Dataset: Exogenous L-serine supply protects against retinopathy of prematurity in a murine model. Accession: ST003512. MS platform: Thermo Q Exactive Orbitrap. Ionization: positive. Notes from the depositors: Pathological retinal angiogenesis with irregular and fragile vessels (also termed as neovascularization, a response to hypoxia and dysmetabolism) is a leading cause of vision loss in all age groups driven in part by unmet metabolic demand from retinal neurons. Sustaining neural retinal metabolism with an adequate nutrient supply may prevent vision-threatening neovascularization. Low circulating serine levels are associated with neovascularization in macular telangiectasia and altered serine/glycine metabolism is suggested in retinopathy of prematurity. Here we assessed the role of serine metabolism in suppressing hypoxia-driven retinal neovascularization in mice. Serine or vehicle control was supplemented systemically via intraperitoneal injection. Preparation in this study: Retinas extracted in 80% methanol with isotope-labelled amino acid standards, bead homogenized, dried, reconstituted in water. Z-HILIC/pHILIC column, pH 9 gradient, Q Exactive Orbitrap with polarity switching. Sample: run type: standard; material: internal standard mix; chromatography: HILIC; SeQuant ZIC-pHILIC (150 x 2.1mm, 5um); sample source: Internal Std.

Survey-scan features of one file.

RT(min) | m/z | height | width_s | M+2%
11.88 | 276.118 | 1.4e4 | 11 | -
11.88 | 282.047 | 1.1e4 | 40 | -
11.88 | 285.147 | 7.0e3 | 31 | -
11.88 | 188.175 | 6.7e3 | 43 | -
11.88 | 320.242 | 6.5e3 | 19 | -
11.88 | 235.169 | 6.3e3 | 43 | -
11.88 | 264.036 | 6.1e3 | 55 | -
11.90 | 102.128 | 4.6e4 | 71 | -
11.90 | 96.958 | 1.9e4 | 119 | -
11.90 | 353.935 | 9.8e3 | 124 | -
11.90 | 78.985 | 7.4e3 | 25 | -
11.90 | 251.031 | 7.2e3 | 26 | -
11.90 | 99.081 | 6.7e3 | 123 | -
11.90 | 194.102 | 6.6e3 | 94 | -
11.90 | 230.139 | 6.2e3 | 67 | -
11.90 | 212.094 | 6.2e3 | 11 | -
11.90 | 231.065 | 6.2e3 | 25 | -
11.95 | 103.087 | 6.8e3 | 12 | -
11.97 | 120.048 | 5.2e4 | 205 | -
11.97 | 168.076 | 1.7e4 | 24 | -
11.97 | 172.169 | 1.0e4 | 22 | -
11.97 | 82.066 | 7.0e3 | 39 | -
12.00 | 93.059 | 4.3e4 | 11 | -
12.00 | 138.026 | 3.7e4 | 11 | -
12.00 | 144.951 | 3.3e4 | 11 | -
12.00 | 214.061 | 2.6e4 | 10 | -
12.00 | 146.948 | 1.6e4 | 29 | -
12.00 | 172.039 | 1.3e4 | 8 | -
12.00 | 346.040 | 9.9e3 | 14 | -
12.00 | 93.065 | 8.8e3 | 13 | -
12.00 | 158.165 | 7.9e3 | 60 | -
12.00 | 177.127 | 6.2e3 | 163 | -
12.02 | 90.055 | 5.4e4 | 18 | -
12.02 | 92.056 | 1.1e4 | 8 | -
12.02 | 213.027 | 9.9e3 | 11 | -
12.04 | 175.118 | 2.5e4 | 166 | -
12.04 | 94.079 | 1.5e4 | 10 | -
12.04 | 143.154 | 7.4e3 | 87 | -
12.04 | 283.018 | 7.3e3 | 11 | -
12.04 | 73.085 | 7.0e3 | 76 | -
12.07 | 138.058 | 3.9e4 | 208 | -
12.07 | 177.088 | 2.8e4 | 50 | -
12.07 | 133.074 | 1.3e4 | 9 | -
12.07 | 225.195 | 6.6e3 | 74 | -
12.07 | 152.031 | 6.6e3 | 6 | -
12.07 | 115.087 | 6.5e3 | 74 | -
12.09 | 155.042 | 2.5e4 | 11 | -
12.09 | 185.032 | 1.5e4 | 7 | -
12.09 | 151.047 | 9.9e3 | 9 | -
12.09 | 191.040 | 7.9e3 | 8 | -
12.09 | 190.118 | 6.8e3 | 8 | -
12.09 | 164.920 | 6.7e3 | 11 | -
12.11 | 164.930 | 1.5e4 | 19 | -
12.11 | 147.108 | 1.4e4 | 7 | -
12.11 | 324.058 | 1.3e4 | 13 | -
12.11 | 130.076 | 1.3e4 | 10 | -
12.11 | 298.902 | 1.0e4 | 17 | -
12.11 | 78.365 | 6.5e3 | 15 | -
12.14 | 101.071 | 3.0e4 | 13 | -
12.14 | 143.081 | 9.6e3 | 29 | -
12.14 | 387.086 | 8.1e3 | 7 | -
12.14 | 304.123 | 7.8e3 | 72 | -
12.14 | 145.097 | 6.5e3 | 51 | -
12.16 | 220.925 | 4.4e4 | 21 | -
12.16 | 145.049 | 1.8e4 | 11 | -
12.16 | 87.056 | 1.3e4 | 14 | -
12.16 | 148.073 | 1.1e4 | 10 | -
12.16 | 485.063 | 1.1e4 | 8 | -
12.16 | 175.090 | 8.2e3 | 64 | -
12.16 | 340.883 | 6.2e3 | 13 | -
12.18 | 105.954 | 4.7e4 | 13 | -
12.18 | 85.029 | 4.2e4 | 11 | -
12.18 | 97.029 | 3.7e4 | 11 | -
12.18 | 127.039 | 3.7e4 | 11 | -
12.18 | 325.112 | 1.6e4 | 13 | -
12.18 | 236.899 | 1.2e4 | 17 | -
12.18 | 289.091 | 1.1e4 | 8 | -
12.18 | 180.086 | 1.0e4 | 10 | -
12.18 | 360.857 | 9.7e3 | 35 | -
12.18 | 286.113 | 7.8e3 | 10 | -
12.18 | 97.040 | 7.2e3 | 138 | -
12.18 | 153.091 | 7.1e3 | 43 | -
12.18 | 204.043 | 6.4e3 | 46 | -
12.21 | 180.903 | 7.1e3 | 21 | -
12.23 | 388.180 | 2.3e4 | 13 | -
12.23 | 158.922 | 9.9e3 | 37 | -
12.23 | 134.045 | 8.6e3 | 29 | -
12.23 | 222.024 | 7.1e3 | 16 | -
12.23 | 177.057 | 6.7e3 | 39 | -
12.23 | 162.076 | 6.1e3 | 27 | -
12.25 | 142.948 | 5.8e4 | 39 | -
12.25 | 240.989 | 3.6e4 | 37 | -
12.25 | 144.950 | 3.5e4 | 48 | -
12.25 | 161.092 | 2.7e4 | 36 | -
12.25 | 262.906 | 1.1e4 | 36 | -
12.25 | 130.061 | 1.1e4 | 111 | -
12.25 | 217.949 | 9.2e3 | 29 | -
12.25 | 322.873 | 6.5e3 | 14 | -
12.25 | 287.236 | 6.5e3 | 11 | -
12.25 | 72.045 | 6.2e3 | 11 | -
